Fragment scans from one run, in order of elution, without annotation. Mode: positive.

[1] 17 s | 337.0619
132.0050=0.022
146.0204=0.022
175.0472=0.025
203.0795=0.035
204.0254=0.130
221.0879=0.020
233.0516=0.031
247.0640=0.040
279.0577=0.086
337.0623=1.000

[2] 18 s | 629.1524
315.0814=0.132
337.0616=1.000
338.0627=0.116
629.1526=0.093

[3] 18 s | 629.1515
315.0802=0.119
337.0617=1.000
338.0646=0.127
629.1543=0.062

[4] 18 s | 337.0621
132.0045=0.035
138.0533=0.013
178.0100=0.014
203.0754=0.034
204.0241=0.136
205.0246=0.013
233.0495=0.016
247.0650=0.029
279.0557=0.078
337.0625=1.000

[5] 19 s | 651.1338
315.0804=1.000
316.0863=0.075
359.0441=0.615
360.0497=0.056
651.1371=0.323

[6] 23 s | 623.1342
269.0408=0.101
287.0559=0.111
331.0484=1.000
332.0500=0.126
349.0536=0.105
393.9670=0.089
477.9834=0.111
540.0095=0.349
558.0179=0.160
623.1360=0.392

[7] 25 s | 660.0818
315.0797=1.000
316.0844=0.128
331.0594=0.056
346.0123=0.083
369.0011=0.108
371.0274=0.073
387.0115=0.050
488.0526=0.075
528.0323=0.069
541.1417=0.054

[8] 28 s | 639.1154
140.0291=0.097
160.0601=0.616
211.0748=0.135
283.9807=0.118
293.0997=1.000
294.1537=0.242
347.0084=0.111
349.0144=0.093
472.9775=0.111
496.8474=0.097

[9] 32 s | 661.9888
248.8046=0.129
315.0785=1.000
331.0453=0.082
337.0576=0.102
375.0134=0.152
479.0003=0.096
480.9008=0.091
616.9085=0.099
622.0265=0.228
659.9792=0.649

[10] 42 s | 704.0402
84.0811=0.071
205.0942=0.073
210.0501=0.087
400.0009=0.078
443.1714=0.085
465.8969=0.073
573.9053=0.078
642.8713=0.101
644.0098=1.000
645.0037=0.206

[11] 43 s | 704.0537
132.9841=0.065
541.9579=0.054
548.8461=0.073
574.6705=0.090
624.8320=0.084
643.9336=0.129
644.0112=1.000
645.0206=0.129
646.0329=0.056
648.9547=0.067

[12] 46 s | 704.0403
164.9224=0.082
389.9749=0.068
462.6869=0.079
530.9813=0.100
566.8550=0.079
581.9868=0.094
622.0255=0.088
628.8438=0.091
644.0128=1.000
645.0129=0.256

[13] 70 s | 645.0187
380.7955=0.838
450.8311=1.000
498.9085=0.516
559.9675=0.806
567.9861=0.613
622.0315=0.806
626.8016=0.903

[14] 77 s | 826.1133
82.9436=0.076
176.9711=0.067
188.0736=0.243
203.0524=0.073
205.0978=0.377
622.0280=1.000
623.0287=0.132
645.0375=0.078
679.2424=0.069
762.7991=0.080

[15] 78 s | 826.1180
188.0708=0.122
205.0977=0.421
249.0589=0.111
460.9739=0.065
557.8578=0.090
622.0255=1.000
623.0444=0.142
644.0148=0.136
679.0294=0.061
746.4435=0.061

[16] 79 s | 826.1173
188.0698=0.182
205.1003=0.110
280.8860=0.065
518.2512=0.070
540.0007=0.063
596.7964=0.066
622.0260=1.000
623.0206=0.194
644.0071=0.068
681.8586=0.070

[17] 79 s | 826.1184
188.0734=0.261
190.0800=0.088
205.0828=0.162
205.0985=0.179
206.1008=0.080
232.9850=0.072
622.0259=1.000
623.0321=0.206
644.0140=0.082
672.3309=0.069

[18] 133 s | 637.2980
97.0327=0.118
245.0852=0.121
258.1776=0.331
411.6737=0.108
499.0522=0.124
516.2430=0.124
591.7698=0.096
619.3306=0.102
634.3282=0.105
637.3021=1.000

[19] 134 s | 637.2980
258.1839=0.599
259.1862=0.126
285.0992=0.044
291.1379=0.058
434.2143=0.053
477.9642=0.053
486.9373=0.050
558.0532=0.041
603.1855=0.040
637.2959=1.000

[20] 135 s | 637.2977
199.1140=0.090
258.1836=0.557
374.8737=0.073
409.9962=0.083
514.9146=0.109
547.2179=0.103
548.0475=0.154
577.0644=0.090
579.8173=0.081
637.2970=1.000

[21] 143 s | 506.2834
130.0648=0.074
159.0921=0.101
170.0625=0.085
288.2063=0.044
405.7371=0.050
459.2453=0.097
488.3167=0.232
488.5830=0.056
501.5271=0.072
506.2809=1.000

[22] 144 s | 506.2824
86.0949=0.160
129.1033=0.185
147.0757=0.118
159.0927=0.244
175.1200=0.104
299.1046=0.105
459.2459=0.202
488.3263=0.140
501.5193=0.119
506.2805=1.000

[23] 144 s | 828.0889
226.1188=0.158
515.2653=0.180
631.9811=0.129
754.3833=0.127
774.6930=0.134
779.5627=0.134
789.9109=0.132
824.9147=0.187
826.0219=0.129
828.0877=1.000

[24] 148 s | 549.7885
110.0701=0.232
159.0919=0.072
169.0742=0.058
288.2047=0.078
296.1549=0.183
297.1589=0.058
324.1488=0.104
523.1551=0.064
525.5378=0.079
549.7875=1.000

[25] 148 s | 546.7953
110.0690=0.693
170.0636=0.342
277.1342=0.241
296.1515=1.000
324.1441=0.588
451.7485=0.261
506.2773=0.221
533.3007=0.261
537.7930=0.518
543.2304=0.246

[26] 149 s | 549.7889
84.0473=0.043
159.0923=0.061
175.1210=0.078
293.0108=0.046
296.1539=0.089
306.1164=0.055
324.1444=0.077
481.2568=0.050
533.2781=0.044
549.7878=1.000

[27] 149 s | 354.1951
112.0860=0.198
120.0824=1.000
157.0984=0.177
175.1196=0.500
210.1241=0.364
254.1579=0.190
264.1562=0.182
293.0171=0.348
322.1865=0.430
348.1933=0.396

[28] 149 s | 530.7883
175.1174=0.115
258.1778=0.034
302.1395=0.053
305.1571=0.070
315.9970=0.036
390.2161=0.034
470.5028=0.043
514.1835=0.041
521.7841=0.034
530.7893=1.000

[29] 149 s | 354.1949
120.0808=1.000
146.0439=0.169
155.0793=0.237
176.1120=0.373
207.1164=0.159
210.1248=0.525
212.0132=0.183
254.1611=0.434
322.1926=0.207
348.1890=0.553

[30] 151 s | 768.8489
146.0533=0.109
274.1011=0.125
383.2006=0.120
418.1336=0.094
445.2519=0.131
539.9626=0.122
577.2193=0.091
645.3270=0.114
747.9430=0.102
768.8478=1.000

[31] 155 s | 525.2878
86.0968=0.037
343.9135=0.042
357.0855=0.044
359.0385=0.035
403.7409=0.039
423.1919=0.031
424.3870=0.042
472.8073=0.032
523.1734=0.038
525.2880=1.000

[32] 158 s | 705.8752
250.0461=0.134
372.8975=0.147
430.0045=0.121
514.8782=0.117
522.8798=0.117
613.0674=0.130
625.9489=0.130
636.8080=0.117
644.0048=1.000
703.0095=0.124

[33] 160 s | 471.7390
86.0962=1.000
132.1019=0.721
169.0821=0.187
177.1102=0.128
196.9420=0.151
324.1459=0.298
341.1477=0.141
362.9591=0.125
366.4156=0.144
406.6947=0.197

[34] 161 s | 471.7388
86.0966=1.000
132.1033=0.403
245.1744=0.172
245.2027=0.159
251.1264=0.159
324.1470=0.325
340.6515=0.260
350.1555=0.166
369.2050=0.166
397.1891=0.149

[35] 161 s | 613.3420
243.0711=0.127
256.9644=0.101
271.1117=0.104
370.7737=0.101
417.8294=0.107
418.9184=0.101
438.8255=0.147
459.8350=0.121
555.4867=0.110
613.3335=1.000

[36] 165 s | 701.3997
135.0078=0.096
170.0800=0.096
358.1764=0.093
385.2169=0.102
458.7695=0.093
492.4175=0.108
551.9966=0.111
583.9704=0.134
644.0178=1.000
644.0727=0.102

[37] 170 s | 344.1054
136.0775=0.182
136.1211=0.112
149.0751=0.089
150.0925=0.083
151.0995=0.633
168.1046=0.110
179.0266=0.160
180.0466=0.223
198.0572=1.000
344.1035=0.663

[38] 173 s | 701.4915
274.9796=0.068
351.1651=0.064
489.1693=0.062
498.8214=0.087
579.3467=0.081
588.0005=0.072
644.0096=1.000
644.1440=0.068
645.0035=0.115
665.6702=0.064

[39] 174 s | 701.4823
364.9420=0.075
390.9837=0.117
418.2069=0.084
453.0307=0.084
454.0146=0.096
528.8296=0.103
539.8684=0.075
546.9037=0.093
559.5201=0.091
644.0092=1.000

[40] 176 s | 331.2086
134.0453=0.448
149.0655=0.575
183.0626=0.425
235.1590=0.448
251.9993=0.471
279.0924=0.483
280.0200=0.529
289.0957=0.609
329.1120=0.609
331.2090=1.000

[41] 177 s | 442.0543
149.0777=0.064
151.0980=0.049
182.0630=1.000
183.0678=0.097
249.1684=0.055
296.1445=0.124
297.1507=0.258
341.0503=0.063
359.3547=0.052
362.1005=0.348

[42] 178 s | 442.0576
136.0763=0.119
151.1006=0.093
163.0615=0.046
181.0536=0.056
182.0646=1.000
183.0624=0.115
184.0573=0.079
268.1454=0.047
297.1458=0.158
362.0980=0.285

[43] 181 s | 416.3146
119.0538=0.074
204.8865=0.157
255.0930=0.063
292.0515=0.058
299.0797=0.102
299.1393=0.409
340.0658=0.140
367.0460=0.091
368.0836=0.044
416.3181=1.000

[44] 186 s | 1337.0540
138.0555=0.277
139.0604=0.244
168.0648=0.398
204.0892=1.000
256.0820=0.292
274.0968=0.741
276.1375=0.286
366.1407=0.714
927.4331=0.265
1218.7750=0.271

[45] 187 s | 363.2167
121.0672=0.140
150.0921=0.208
168.1038=0.187
185.1365=0.098
229.1585=0.130
267.1702=0.131
269.1875=0.112
298.1540=0.119
361.2475=0.144
363.2182=1.000

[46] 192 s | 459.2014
131.0063=0.077
144.9883=0.079
223.1201=0.126
265.1534=0.114
283.1720=1.000
284.1752=0.195
340.0700=0.087
340.8820=0.079
377.9687=0.087
402.9023=0.091

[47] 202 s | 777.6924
120.0795=0.114
450.8653=0.082
604.7893=0.112
605.7761=0.086
675.8240=0.084
684.4545=0.088
720.9799=0.086
731.6934=1.000
732.6673=0.112
777.6890=0.297

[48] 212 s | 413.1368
87.0343=0.119
93.0735=0.133
134.9733=0.098
142.9372=1.000
144.9398=0.219
175.0140=0.127
287.1436=0.089
332.8646=0.084
411.0479=0.081
413.1371=0.125

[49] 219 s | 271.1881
99.0833=0.073
107.0816=0.065
125.0602=0.075
162.9345=0.071
189.1616=0.112
194.0842=0.075
218.8678=0.065
255.1637=0.105
255.2072=0.067
271.1888=1.000

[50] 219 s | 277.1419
117.9803=0.079
155.9972=0.112
195.9190=0.125
201.0464=0.088
272.8857=0.088
275.2794=0.578
277.1448=1.000

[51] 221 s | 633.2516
212.1368=0.121
253.1377=0.142
254.9031=0.133
256.1166=0.142
299.1359=0.679
300.1469=0.209
326.1248=0.227
428.1511=0.136
468.2188=0.124
633.2577=1.000

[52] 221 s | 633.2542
199.1265=0.087
225.1380=0.091
229.0969=0.075
244.8945=0.075
287.1317=0.087
297.1273=0.079
299.1403=0.567
429.1741=0.098
504.9835=0.087
633.2498=1.000

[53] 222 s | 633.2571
286.1343=0.130
299.1405=0.468
326.1317=0.109
429.1592=0.136
457.3351=0.123
519.0986=0.150
551.9222=0.109
569.5174=0.126
608.0124=0.147
633.2526=1.000

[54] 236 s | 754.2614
286.1289=0.241
299.1396=1.000
300.1373=0.118
438.1153=0.187
450.1199=0.456
584.2600=0.990
585.2585=0.266
586.2372=0.126
586.2863=0.123
751.3479=0.126

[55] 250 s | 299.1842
138.1578=0.091
175.1459=0.116
191.0381=0.110
216.9237=0.079
225.1866=0.154
230.8729=0.091
260.2415=0.107
263.1953=0.104
292.8307=0.101
299.1808=1.000

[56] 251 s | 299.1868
95.0869=0.954
133.9677=1.000
185.8683=0.814
215.9254=0.465
225.0957=0.488
233.9023=0.791
251.0783=0.814
252.8732=0.511
283.2642=0.675
289.9199=0.581

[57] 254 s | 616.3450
191.1745=0.512
229.9309=0.573
248.9226=0.585
291.9363=0.500
299.1387=1.000
316.1359=0.512
350.7318=0.512
455.9885=0.671
477.1805=0.780
540.0085=0.951

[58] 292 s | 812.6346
105.0701=0.044
184.0728=1.000
185.0782=0.076
749.4852=0.045
809.5661=0.044
809.5990=0.053

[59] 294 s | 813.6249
124.9988=0.061
184.0733=1.000
811.6636=0.045
813.6240=0.127

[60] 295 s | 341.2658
91.0498=0.058
99.0832=0.079
177.1274=0.096
196.9568=0.082
220.8773=0.084
267.1423=0.044
337.9482=0.072
338.7920=0.084
339.3492=0.063
341.2648=1.000

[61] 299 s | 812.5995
184.0742=1.000

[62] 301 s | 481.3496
163.1475=0.174
315.9272=0.086
337.2365=0.115
339.2475=0.172
424.3409=0.088
439.3593=0.101
479.3256=0.154
479.3713=0.282
479.4110=0.115
481.3480=1.000

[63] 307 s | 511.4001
121.1001=0.187
157.0900=0.184
195.0971=0.169
339.2961=0.190
351.2473=0.166
475.3800=0.258
493.3963=0.291
508.3691=0.223
509.3247=0.297
509.3866=1.000

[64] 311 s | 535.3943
187.1485=0.169
189.0039=0.143
205.1939=0.133
283.1930=0.115
338.2405=0.122
453.3180=0.125
499.3822=0.263
519.3990=0.224
533.3801=1.000
535.3881=0.617

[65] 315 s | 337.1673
142.9892=0.089
151.0068=0.099
189.0056=0.118
197.0126=0.102
211.0831=0.104
213.0437=0.114
225.0427=0.085
233.1066=0.116
239.0622=0.188
337.1678=1.000

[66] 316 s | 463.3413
183.0962=0.228
239.1615=0.104
275.2040=0.094
303.2296=0.114
403.3636=0.126
427.3280=0.090
431.3457=0.201
449.3632=0.119
461.3221=0.250
463.3394=1.000

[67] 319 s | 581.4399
185.0103=0.126
436.3587=0.134
453.8250=0.121
543.2615=0.131
547.4254=0.123
561.4789=0.123
565.4314=0.140
578.6587=0.145
579.4380=0.178
581.4407=1.000

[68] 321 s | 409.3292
97.0616=0.082
135.1149=0.077
184.0745=0.137
193.9081=0.098
364.3355=0.082
389.7544=0.079
395.3806=0.106
399.3519=0.077
407.2434=0.166
409.3286=1.000

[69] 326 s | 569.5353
157.0911=0.185
283.2899=0.136
299.3091=0.123
407.3142=0.213
525.3032=0.284
535.3417=0.117
549.4457=0.189
552.5222=0.167
567.4014=0.277
569.5342=1.000

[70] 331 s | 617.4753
263.2402=0.045
540.0037=0.073
577.3370=0.055
599.4709=0.065
601.4821=0.047
613.4404=0.048
614.4406=0.172
615.4607=1.000
617.4749=0.969

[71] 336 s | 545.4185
233.1868=0.088
263.2446=0.114
281.2405=0.163
282.2505=0.179
299.2556=0.134
377.2740=0.114
506.4273=0.273
507.4430=0.157
543.4042=0.573
545.4193=1.000

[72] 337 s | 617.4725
281.2458=0.047
299.2614=0.105
300.2622=0.045
335.2200=0.058
337.2337=0.104
338.2435=0.055
339.2497=0.117
614.4468=0.060
615.4580=1.000
617.4745=0.747

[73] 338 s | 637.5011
184.0731=0.055
353.2780=0.058
355.2449=0.071
480.3471=0.056
520.3077=0.062
633.4713=0.065
634.4694=0.618
635.3889=0.073
635.4835=0.552
637.5043=1.000

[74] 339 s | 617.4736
263.2379=0.063
281.2485=0.070
299.2607=0.256
335.2191=0.132
337.2371=0.128
339.2471=0.060
540.0009=0.058
614.4398=0.067
615.4598=0.937
617.4752=1.000

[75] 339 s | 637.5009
337.1716=0.032
337.2358=0.033
355.2408=0.050
433.3375=0.032
618.4791=0.039
633.4388=0.044
634.4738=0.420
635.3735=0.040
635.4837=0.412
637.5004=1.000

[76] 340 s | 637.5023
323.2419=0.038
355.2420=0.049
438.3825=0.042
495.3359=0.048
633.4605=0.044
634.4675=0.183
635.4003=0.047
635.4305=0.052
635.4803=0.288
637.4995=1.000

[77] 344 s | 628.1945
223.0632=0.465
299.0634=0.340
355.0662=1.000
357.0685=0.304
359.0319=0.313
371.1037=0.861
372.1075=0.350
373.1845=0.317
391.2026=0.571
429.0904=0.297

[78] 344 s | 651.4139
170.9950=0.096
201.0175=0.091
369.1635=0.092
371.1677=0.223
373.1808=0.149
389.1933=0.093
391.1929=0.143
559.4705=0.103
649.3931=0.093
651.4135=1.000

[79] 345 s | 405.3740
123.1150=0.115
155.1064=0.090
163.1464=0.090
174.1334=0.090
184.8786=0.100
209.1595=0.090
219.2072=0.090
277.2914=0.090
403.3552=0.218
405.3745=1.000

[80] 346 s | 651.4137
371.1733=0.441
372.1696=0.115
373.1710=0.113
391.2007=0.527
393.1890=0.089
577.4808=0.123
648.4761=0.149
649.3846=0.122
649.4194=0.090
651.4152=1.000

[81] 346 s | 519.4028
99.0467=0.043
238.1497=0.045
239.1628=0.848
240.1643=0.169
303.2288=0.133
377.2733=0.118
485.3939=0.058
503.4153=0.070
517.3821=0.244
519.4042=1.000

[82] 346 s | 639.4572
306.0961=0.120
320.8854=0.087
324.1199=0.079
359.2161=0.443
360.2179=0.084
361.2345=0.244
637.1697=0.174
637.4567=0.120
637.5007=0.104
639.4559=1.000

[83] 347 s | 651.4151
337.1406=0.125
369.1599=0.098
371.1768=0.367
372.1765=0.131
373.1708=0.331
391.2002=0.156
577.4796=0.165
613.4324=0.119
648.4996=0.100
651.4176=1.000

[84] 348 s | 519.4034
237.1542=0.046
239.1620=1.000
240.1671=0.138
303.2333=0.189
304.2318=0.045
517.3890=0.112
519.4016=0.798

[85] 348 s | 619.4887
337.2364=0.143
339.2505=0.080
617.4748=1.000
619.4865=0.163

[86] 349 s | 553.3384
115.0882=0.075
299.0591=0.073
328.2332=0.073
337.1724=0.139
340.1570=0.111
515.4547=0.103
550.6286=1.000
551.3866=0.118
551.4704=0.073
551.6364=0.798

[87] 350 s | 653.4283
231.0534=0.161
371.1677=0.803
372.1858=0.253
373.1788=0.505
391.1975=1.000
392.2001=0.145
393.1952=0.201
577.4763=0.154
651.4113=0.928
653.4285=0.526

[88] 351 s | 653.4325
281.2538=0.178
371.1782=0.384
373.1882=0.359
391.1993=1.000
392.2047=0.357
393.1895=0.410
394.1985=0.149
395.1778=0.124
651.4131=0.257
653.4261=0.554

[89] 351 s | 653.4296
365.2012=0.202
371.1687=0.500
373.1876=0.479
375.1855=0.189
391.1973=1.000
393.1951=0.589
394.1927=0.189
651.4156=0.477
651.4915=0.184
653.4211=0.896

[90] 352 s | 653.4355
215.0259=0.106
281.2487=0.149
371.1738=0.540
373.1763=0.200
374.1910=0.160
391.1999=1.000
392.1987=0.221
393.1925=0.479
651.4091=0.289
653.4260=0.288

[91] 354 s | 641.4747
299.1432=0.114
311.2955=0.091
360.2246=0.081
361.2326=1.000
362.2450=0.112
446.7206=0.093
502.1141=0.085
639.4503=0.252
639.6299=0.083
641.4691=0.925

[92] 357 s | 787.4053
184.0726=1.000
185.0804=0.075
339.2526=0.153
617.4820=0.072
619.4910=0.736
620.4923=0.269
621.4960=0.074
785.6559=0.085

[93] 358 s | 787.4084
184.0739=1.000
185.0760=0.055
339.2490=0.065
619.4904=0.657
620.4890=0.240
621.5005=0.042
785.6671=0.057

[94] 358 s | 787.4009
184.0740=1.000
185.0798=0.055
339.2494=0.106
617.4780=0.044
619.4912=0.850
620.4968=0.421
621.4955=0.085
785.6482=0.067

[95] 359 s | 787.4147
184.0732=1.000
185.0778=0.074
339.2504=0.132
617.4786=0.065
618.4805=0.063
619.3791=0.045
619.4903=0.717
620.4932=0.303
621.4953=0.070
785.6551=0.069

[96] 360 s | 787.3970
184.0743=1.000
185.0774=0.087
186.0763=0.044
339.2514=0.069
619.4922=0.561
620.4913=0.258
621.4980=0.067
785.5827=0.044
785.6541=0.088

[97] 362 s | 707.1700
285.0072=0.062
300.0617=0.037
355.0623=0.058
357.0707=0.043
372.0930=0.046
373.1029=0.104
374.0979=0.054
447.1044=0.043
704.5482=0.045
707.1725=1.000

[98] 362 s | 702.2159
223.0634=0.297
281.0475=0.227
355.0697=1.000
356.0725=0.406
357.0694=0.277
371.1035=0.690
372.1046=0.218
429.0888=0.254
663.4603=0.395
664.4604=0.233

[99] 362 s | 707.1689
223.0617=0.034
225.0645=0.035
355.0712=0.056
356.0670=0.056
357.0675=0.049
371.1042=0.044
372.1053=0.047
431.0980=0.047
447.1154=0.047
707.1680=1.000

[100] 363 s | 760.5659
125.0085=0.073
184.0742=1.000
184.8907=0.072
185.0770=0.077
285.0755=0.054
619.4919=0.077
620.5051=0.072
642.4772=0.084
757.5775=0.091
758.5965=0.054

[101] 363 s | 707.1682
223.0629=0.084
287.0057=0.043
300.0671=0.051
355.0753=0.052
357.0684=0.092
371.1050=0.043
373.1028=0.077
431.0860=0.041
447.1410=0.042
707.1689=1.000

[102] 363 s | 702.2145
223.0668=0.303
281.0533=0.287
297.0838=0.352
355.0737=0.645
356.0666=0.358
371.0998=1.000
372.0988=0.343
445.1193=0.293
663.4554=0.654
664.4564=0.382

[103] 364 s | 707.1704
125.0571=0.042
133.9740=0.046
276.1651=0.041
371.1050=0.183
373.0959=0.068
374.0973=0.068
431.1009=0.043
688.4782=0.053
704.4702=0.101
707.1663=1.000

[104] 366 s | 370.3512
107.9683=1.000
125.1349=0.493
148.1175=0.493
159.0217=0.582
203.0572=0.658
203.1768=0.633
217.1950=0.493
324.0347=0.544
368.4314=0.506
370.3522=0.721

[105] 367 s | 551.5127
260.8724=0.684
282.2839=0.632
297.2524=0.614
401.3283=0.737
488.3043=0.632
489.4676=1.000
533.4534=0.772
548.4356=0.754
549.2214=0.596
549.4602=0.702

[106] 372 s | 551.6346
285.8023=0.125
295.2256=0.125
299.3506=0.125
313.2893=0.107
346.0351=0.118
351.1861=0.125
414.9057=0.135
493.3056=0.118
526.8929=0.111
551.6355=1.000

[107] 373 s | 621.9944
247.9962=0.108
309.9503=0.082
339.2513=0.237
341.2022=0.092
350.9476=0.111
477.9913=0.079
539.9996=0.388
618.4817=0.128
619.4404=0.127
619.4908=1.000

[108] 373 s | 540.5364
281.2956=0.314
282.2808=1.000
283.2822=0.243
284.2853=0.047
299.3054=0.444
300.3111=0.177
537.5372=0.484
538.5361=0.296
540.5317=0.107

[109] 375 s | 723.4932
495.2595=0.048
551.3405=0.100
607.3889=0.079
608.3936=0.048
663.4495=0.117
664.4629=0.064
665.4578=0.076
685.4355=1.000
686.4355=0.370
687.4464=0.109

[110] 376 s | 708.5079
190.9012=0.110
259.2394=0.110
328.7451=0.134
495.2686=0.188
497.2800=0.185
537.6458=0.154
551.3229=0.271
607.3795=0.233
663.4479=1.000
664.4496=0.527

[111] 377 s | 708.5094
447.1314=0.107
495.2664=0.203
551.3270=0.382
607.3962=0.377
608.3974=0.120
609.4017=0.139
663.3948=0.110
663.4513=1.000
664.4617=0.292
705.4982=0.126

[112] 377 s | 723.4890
495.2628=0.041
551.3282=0.064
607.3949=0.138
608.3955=0.043
663.4531=0.103
664.4625=0.087
685.4376=1.000
686.4397=0.349
687.4404=0.067

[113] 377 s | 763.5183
101.0712=1.000
102.0674=0.104
184.0734=0.660
185.0810=0.088
284.8141=0.073
335.2327=0.064
341.1956=0.062
724.0263=0.069
760.6139=0.085
761.5958=0.118

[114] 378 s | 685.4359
685.4352=1.000

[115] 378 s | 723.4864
495.2657=0.058
551.3268=0.087
607.3931=0.067
663.4554=0.174
664.4506=0.050
685.4344=1.000
686.4399=0.345
687.4426=0.052

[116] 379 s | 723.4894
607.3918=0.057
663.4624=0.154
664.4608=0.073
685.4350=1.000
686.4416=0.324
687.4464=0.044

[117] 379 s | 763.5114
98.0719=0.089
101.0715=1.000
184.0728=0.465
185.0779=0.243
284.8123=0.135
653.9935=0.080
660.6980=0.095
760.5779=0.256
761.6008=0.082
761.6304=0.091

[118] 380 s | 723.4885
495.2682=0.072
551.3306=0.059
607.3891=0.072
663.4562=0.157
685.4352=1.000
686.4413=0.386
687.4437=0.089

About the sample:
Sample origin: Homo sapiens
Instrument: maXis
Preparation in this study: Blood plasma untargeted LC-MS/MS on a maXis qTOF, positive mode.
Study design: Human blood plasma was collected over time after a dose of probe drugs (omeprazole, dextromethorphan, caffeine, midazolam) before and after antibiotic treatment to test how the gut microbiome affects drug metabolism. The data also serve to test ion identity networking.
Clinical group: after antibiotics
Time: 240 min after dosing
Treatment: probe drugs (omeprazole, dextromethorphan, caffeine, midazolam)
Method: LC-MS/MS positive mode maXis
Material: blood plasma
Study: INN - Drug Metabolism Blood
Keywords: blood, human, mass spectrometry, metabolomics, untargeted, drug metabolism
